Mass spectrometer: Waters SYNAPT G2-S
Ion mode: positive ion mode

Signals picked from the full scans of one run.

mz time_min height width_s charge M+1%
171.112 1.15 3.1e2 2 - -
205.160 1.15 2.9e2 2 - -
513.308 1.16 2.8e2 1 - -
118.087 1.17 2.2e2 2 - -
634.317 1.17 2.2e2 4 - -
205.664 1.18 1.9e2 1 - -
129.102 1.18 1.9e2 2 - -
421.233 1.19 2.9e2 3 - -
230.051 1.19 2.0e2 1 - -
448.254 1.19 3.0e2 4 - -
111.092 1.20 2.7e2 3 - -
171.149 1.20 3.6e2 3 - -
331.218 1.20 2.2e2 3 - -
331.212 1.20 3.6e2 2 - -
170.128 1.20 3.3e2 1 - -
446.271 1.21 3.5e2 2 - -
345.282 1.22 4.5e2 1 - -
177.127 1.22 2.5e2 1 - -
150.113 1.23 2.2e2 3 - -
477.263 1.23 2.0e2 3 - -
274.178 1.23 2.0e2 2 - -
204.122 1.24 3.3e2 1 - -
104.071 1.24 2.2e2 2 - -
176.127 1.24 2.0e2 2 - -
194.118 1.24 3.2e2 1 - -
634.310 1.24 2.6e2 1 - -
447.268 1.24 2.6e2 2 - -
154.071 1.24 2.1e2 2 - -
171.149 1.24 4.0e2 2 - -
140.001 1.24 3.9e2 2 - -
158.012 1.25 2.6e2 2 - -
154.073 1.25 3.4e2 2 - -
446.269 1.27 4.1e2 2 - -
477.257 1.27 2.5e2 2 - -
274.181 1.28 2.3e2 1 - -
158.995 1.28 3.0e2 6 - -
205.160 1.28 4.3e2 2 - -
492.279 1.28 2.9e2 2 - -
244.640 1.28 1.9e2 2 - -
244.645 1.29 2.4e2 1 - -
308.707 1.29 2.1e2 2 - -
331.213 1.29 4.5e2 1 - -
514.293 1.29 1.9e2 1 - -
365.212 1.29 1.9e2 2 - -
345.281 1.29 3.1e2 2 - -
463.244 1.30 2.5e2 2 - -
170.129 1.30 2.4e2 1 - -
279.094 1.30 2.3e2 1 - -
634.317 1.30 2.9e2 1 - -
140.003 1.31 2.7e2 2 - -
129.103 1.32 1.9e2 8 - -
205.162 1.32 3.6e2 4 - -
171.151 1.32 3.3e2 3 - -
176.126 1.35 2.8e2 2 - -
513.310 1.35 1.9e2 3 - -
140.002 1.36 3.5e2 1 - -
274.179 1.36 4.2e2 1 - -
448.258 1.37 4.1e2 1 - -
279.096 1.37 2.2e2 1 - -
345.283 1.37 3.4e2 4 - -
421.236 1.37 2.1e2 1 - -
447.264 1.38 1.9e2 2 - -
150.113 1.38 2.1e2 2 - -
136.063 1.39 2.6e2 1 - -
463.246 1.39 2.3e2 3 - -
448.252 1.39 2.1e2 2 - -
170.128 1.39 3.1e2 1 - -
171.113 1.40 2.9e2 4 - -
194.117 1.40 2.4e2 1 - -
361.177 1.41 2.0e2 2 - -
175.626 1.42 3.8e2 3 - -
492.278 1.42 2.7e2 1 - -
156.077 1.43 2.0e2 2 - -
274.180 1.43 2.2e2 1 - -
448.255 1.44 2.6e2 2 - -
171.150 1.45 3.1e2 2 - -
279.094 1.45 2.4e2 1 - -
274.681 1.45 2.3e2 1 - -
111.092 1.45 2.7e2 3 - -
199.181 1.46 2.0e2 2 - -
331.212 1.46 2.2e2 2 - -
158.997 1.46 3.2e2 3 - -
244.641 1.47 2.8e2 1 - -
238.642 1.47 2.6e2 1 - -
331.216 1.48 2.3e2 2 - -
205.162 1.48 4.1e2 3 - -
447.266 1.48 2.2e2 2 - -
274.180 1.48 3.2e2 1 - -
448.250 1.48 2.0e2 1 - -
448.256 1.49 3.3e2 2 - -
140.002 1.51 3.6e2 5 - -
150.113 1.51 2.0e2 2 - -
171.113 1.53 3.4e2 4 - -
331.214 1.59 2.6e2 1 - -
492.279 1.59 2.5e2 4 - -
269.109 1.59 2.2e2 2 - -
301.675 1.60 2.2e2 1 - -
308.708 1.61 2.7e2 1 - -
170.129 1.61 3.6e2 1 - -
447.267 1.61 2.7e2 1 - -
59.061 1.62 2.0e2 2 - -
331.715 1.62 2.9e2 4 - -
558.319 1.63 2.4e2 2 - -
158.996 1.63 4.0e2 2 - -
205.160 1.63 3.2e2 2 - -
177.127 1.63 2.0e2 2 - -
325.212 1.63 2.0e2 2 - -
345.281 1.64 3.7e2 4 - -
448.253 1.64 3.2e2 1 - -
274.179 1.64 2.0e2 4 - -
421.235 1.65 3.3e2 1 - -
147.011 1.65 4.1e2 4 - -
140.002 1.65 3.8e2 1 - -
477.261 1.66 2.6e2 3 - -
158.012 1.66 2.1e2 1 - -
171.149 1.66 4.3e2 6 - -
111.092 1.66 3.4e2 1 - -
308.707 1.66 2.0e2 1 - -
229.054 1.66 2.8e2 1 - -
360.198 1.66 2.1e2 1 - -
513.307 1.66 2.1e2 3 - -
331.214 1.68 1.9e2 1 - -
446.271 1.68 3.9e2 2 - -
331.715 1.69 1.9e2 2 - -
448.254 1.70 4.0e2 3 - -
492.277 1.71 2.7e2 3 - -
244.641 1.71 2.2e2 2 - -
150.111 1.71 1.9e2 1 - -
150.113 1.73 3.7e2 1 - -
331.213 1.73 4.3e2 5 - -
129.102 1.73 2.6e2 1 - -
189.058 1.73 2.5e2 1 - -
111.092 1.73 2.7e2 4 - -
634.321 1.73 2.6e2 2 - -
171.112 1.74 3.8e2 2 - -
274.179 1.74 2.1e2 2 - -
634.312 1.74 2.6e2 1 - -
421.236 1.76 2.1e2 4 - -
274.178 1.79 2.6e2 3 - -
176.126 1.80 3.4e2 1 - -
158.011 1.80 2.0e2 2 - -
463.242 1.81 2.5e2 2 - -
150.113 1.81 2.4e2 3 - -
421.230 1.82 2.2e2 2 - -
279.093 1.83 2.2e2 2 - -
194.119 1.83 2.5e2 1 - -
345.283 1.84 3.3e2 3 - -
194.117 1.85 2.1e2 3 - -
325.210 1.86 1.9e2 3 - -
463.241 1.86 2.2e2 1 - -
175.630 1.87 2.0e2 1 - -
205.662 1.87 1.9e2 1 - -
558.322 1.88 1.9e2 5 - -
189.059 1.89 2.3e2 2 - -
477.260 1.89 3.5e2 1 - -
421.236 1.89 2.7e2 1 - -
447.269 1.90 2.1e2 2 - -
175.624 1.91 2.8e2 1 - -
268.104 1.91 2.6e2 3 - -
125.108 1.91 1.9e2 1 - -
171.149 1.91 3.5e2 2 - -
170.129 1.92 4.0e2 1 - -
448.255 1.92 2.8e2 1 - -
149.025 1.92 2.4e2 1 - -
325.211 1.92 1.9e2 3 - -
634.316 1.93 2.7e2 3 - -
477.263 1.93 2.3e2 1 - -
274.178 1.93 2.2e2 5 - -
158.997 1.93 3.7e2 2 - -
301.675 1.93 1.9e2 2 - -
333.149 1.94 2.2e2 1 - -
104.070 1.94 2.7e2 1 - -
171.149 1.94 3.4e2 1 - -
189.058 1.95 2.1e2 6 - -
463.249 1.95 2.8e2 2 - -
492.277 1.96 3.0e2 1 - -
111.092 1.96 2.5e2 1 - -
136.061 1.96 2.3e2 5 - -
331.218 1.96 2.2e2 2 - -
448.261 1.96 2.1e2 1 - -
274.180 1.96 2.9e2 5 - -
147.011 1.97 4.4e2 6 - -
492.281 1.97 3.2e2 9 - -
268.104 1.97 2.6e2 4 - -
421.238 2.00 2.6e2 3 - -
634.319 2.01 2.4e2 4 - -
331.213 2.01 4.4e2 1 - -
171.113 2.01 2.6e2 4 - -
244.642 2.01 2.0e2 4 - -
175.624 2.02 3.5e2 5 - -
477.260 2.02 2.5e2 1 - -
170.129 2.02 3.3e2 6 - -
503.285 2.03 2.1e2 3 - -
331.712 2.04 3.0e2 1 - -
359.166 2.04 2.0e2 2 - -
194.118 2.04 2.4e2 2 - -
171.112 2.05 2.7e2 2 - -
158.013 2.06 3.1e2 1 - -
150.114 2.06 2.0e2 2 - -
331.715 2.06 2.3e2 2 - -
251.033 2.07 3.6e2 5 - -
274.178 2.07 2.4e2 1 - -
244.643 2.08 2.7e2 4 - -
205.664 2.08 2.2e2 5 - -
262.980 2.09 4.0e2 4 - -
274.182 2.09 3.3e2 3 - -
131.008 2.10 3.6e2 3 - -
331.214 2.10 2.9e2 4 - -
308.709 2.10 2.3e2 3 - -
668.893 2.10 2.2e2 3 - -
562.927 2.12 4.4e2 3 - -
334.968 2.12 3.1e2 3 - -
251.030 2.12 2.7e2 6 - -
578.959 2.12 2.7e2 2 - -
520.914 2.12 2.0e2 3 - -
448.257 2.12 1.9e2 4 - -
332.951 2.13 4.1e2 3 - -
586.891 2.13 2.8e2 1 - -
422.885 2.13 2.7e2 3 - -
504.888 2.13 2.5e2 4 - -
103.013 2.13 2.0e2 2 - -
187.998 2.13 4.2e2 3 - -
229.007 2.13 2.6e2 3 - -
356.913 2.14 2.8e2 3 - -
300.945 2.15 2.3e2 1 - -
344.279 2.15 2.6e2 3 - -
171.022 2.15 2.1e2 2 - -
253.024 2.15 2.3e2 2 - -
279.093 2.15 2.0e2 3 - -
112.980 2.16 2.9e2 1 - -
297.064 2.19 2.2e2 3 - -
617.255 2.23 3.6e2 4 - -
484.190 2.23 3.3e2 5 - -
624.238 2.23 2.6e2 5 - -
353.137 2.24 4.3e2 5 - -
609.266 2.24 4.1e2 3 - -
550.224 2.24 3.8e2 3 - -
270.131 2.24 3.2e2 2 - -
195.067 2.24 2.6e2 5 - -
115.055 2.24 2.5e2 4 - -
219.084 2.25 4.1e2 4 - -
72.044 2.25 3.5e2 5 - -
344.278 2.25 3.1e2 5 - -
214.078 2.25 2.7e2 2 - -
171.080 2.25 2.2e2 4 - -
558.209 2.25 2.2e2 4 - -
211.088 2.25 2.1e2 5 - -
434.195 2.25 2.1e2 2 - -
492.181 2.25 1.9e2 5 - -
674.292 2.25 4.4e2 4 - -
278.118 2.25 4.3e2 1 - -
163.093 2.25 3.4e2 5 - -
517.203 2.25 3.1e2 1 - -
331.212 2.25 3.0e2 3 - -
559.215 2.25 3.0e2 5 - -
369.166 2.25 2.9e2 5 - -
297.146 2.25 1.9e2 5 - -
165.089 2.26 4.0e2 1 - -
483.192 2.26 3.4e2 1 - -
352.136 2.26 2.4e2 5 - -
155.048 2.26 3.9e2 5 - -
426.151 2.26 3.4e2 6 - -
303.138 2.26 2.5e2 1 - -
89.019 2.26 2.3e2 6 - -
246.113 2.26 2.0e2 3 - -
279.122 2.27 4.2e2 1 - -
97.007 2.27 3.0e2 8 - -
111.092 2.27 2.3e2 1 - -
361.125 2.27 2.3e2 1 - -
175.625 2.27 2.7e2 2 - -
170.128 2.27 2.2e2 2 - -
205.163 2.27 3.6e2 1 - -
231.034 2.27 2.9e2 1 - -
195.065 2.28 2.9e2 2 - -
171.148 2.30 3.1e2 2 - -
111.092 2.31 3.1e2 1 - -
158.996 2.32 3.7e2 3 - -
345.283 2.36 3.6e2 2 - -
274.178 2.36 2.4e2 1 - -
213.077 2.36 3.8e2 2 - -
158.997 2.36 3.3e2 2 - -
171.149 2.37 3.0e2 4 - -
170.129 2.37 2.1e2 3 - -
492.283 2.38 3.1e2 2 - -
150.113 2.38 2.2e2 2 - -
194.118 2.39 2.1e2 6 - -
634.316 2.39 1.9e2 5 - -
448.252 2.40 2.9e2 3 - -
205.162 2.40 4.1e2 5 - -
189.057 2.41 2.1e2 1 - -
171.112 2.41 2.5e2 3 - -
377.176 2.44 1.9e2 3 - -
136.062 2.45 2.3e2 3 - -
279.095 2.46 2.3e2 2 - -
285.147 2.46 2.3e2 2 - -
359.160 2.47 2.1e2 1 - -
331.210 2.47 2.5e2 2 - -
345.286 2.47 2.1e2 1 - -
171.150 2.47 3.4e2 1 - -
175.625 2.48 3.2e2 1 - -
301.118 2.48 2.3e2 2 - -
331.214 2.49 3.0e2 2 - -
129.103 2.49 2.6e2 1 - -
285.144 2.49 3.5e2 3 - -
205.666 2.49 2.5e2 1 - -
140.002 2.50 3.4e2 4 - -
291.133 2.51 3.7e2 2 - -
331.716 2.51 1.9e2 1 - -
308.234 2.52 2.0e2 2 - -
374.232 2.53 2.1e2 2 - -
170.129 2.53 2.3e2 2 - -
477.262 2.54 1.9e2 2 - -
59.061 2.54 2.3e2 1 - -
345.279 2.55 2.7e2 2 - -
463.244 2.55 2.2e2 4 - -
171.149 2.56 3.7e2 3 - -
171.113 2.56 3.3e2 2 - -
345.282 2.56 3.2e2 2 - -
205.162 2.57 4.0e2 2 - -
274.182 2.58 4.2e2 1 - -
421.235 2.59 2.2e2 1 1 44
136.062 2.59 2.1e2 2 - -
333.148 2.59 1.9e2 3 - -
194.117 2.60 2.0e2 2 - -
189.058 2.60 1.9e2 1 - -
175.624 2.61 3.7e2 1 - -
634.317 2.61 3.0e2 2 - -
136.061 2.61 2.6e2 1 - -
448.252 2.61 3.6e2 4 - -
171.112 2.61 2.7e2 2 - -
274.178 2.62 2.5e2 2 - -
158.013 2.62 2.3e2 4 - -
213.077 2.62 2.3e2 1 - -
492.280 2.62 2.2e2 4 - -
331.216 2.63 4.1e2 2 - -
194.119 2.64 2.5e2 2 - -
150.113 2.67 3.1e2 1 - -
227.174 2.67 2.2e2 5 - -
268.104 2.67 2.1e2 4 - -
301.120 2.68 2.0e2 3 - -
111.092 2.68 2.9e2 3 - -
175.627 2.68 3.5e2 2 - -
244.642 2.69 2.0e2 2 - -
325.212 2.71 2.3e2 2 - -
136.062 2.71 2.2e2 2 - -
192.159 2.71 2.3e2 1 - -
361.178 2.72 2.7e2 2 - -
140.002 2.73 3.7e2 1 - -
176.127 2.73 2.0e2 2 - -
170.128 2.75 2.5e2 1 - -
158.996 2.75 4.0e2 2 - -
111.092 2.75 2.4e2 1 - -
147.011 2.76 3.3e2 2 - -
171.148 2.76 2.4e2 2 - -
279.093 2.77 2.7e2 2 - -
158.013 2.77 2.0e2 2 - -
268.105 2.78 2.7e2 2 - -
111.092 2.78 3.0e2 2 - -
448.255 2.79 2.8e2 2 - -
205.662 2.79 2.1e2 2 - -
492.282 2.80 3.4e2 1 - -
331.715 2.80 2.6e2 1 - -
359.166 2.80 2.4e2 1 - -
205.163 2.81 3.5e2 3 - -
558.319 2.81 3.0e2 2 - -
140.002 2.82 3.8e2 4 - -
345.282 2.83 3.1e2 1 - -
331.212 2.83 3.5e2 4 - -
298.106 2.83 2.6e2 2 - -
147.011 2.84 4.3e2 5 - -
176.128 2.85 3.1e2 2 - -
171.149 2.88 3.8e2 4 - -
361.176 2.88 2.1e2 3 - -
492.280 2.89 2.9e2 4 - -
477.260 2.89 2.6e2 2 - -
448.251 2.90 3.4e2 5 - -
205.663 2.90 3.0e2 1 - -
345.287 2.90 3.5e2 1 - -
292.138 2.90 3.4e2 1 - -
140.002 2.91 2.7e2 1 - -
333.148 2.91 2.6e2 2 - -
158.013 2.91 2.1e2 1 - -
147.011 2.91 4.2e2 2 - -
634.318 2.91 2.2e2 3 - -
274.181 2.92 3.6e2 1 - -
124.039 2.92 1.9e2 1 - -
158.998 2.92 3.2e2 1 - -
279.095 2.92 2.8e2 2 - -
331.215 2.92 2.8e2 3 - -
150.113 2.93 2.1e2 3 - -
345.287 2.94 2.4e2 1 - -
268.103 2.94 2.0e2 4 - -
104.071 2.94 2.1e2 1 - -
331.210 2.95 2.7e2 2 2 53
274.178 2.97 3.5e2 2 - -
171.113 2.98 2.4e2 4 - -
189.059 2.98 2.2e2 2 - -
136.062 2.98 2.5e2 4 - -
558.320 2.98 2.3e2 3 - -
492.283 2.99 4.0e2 3 - -
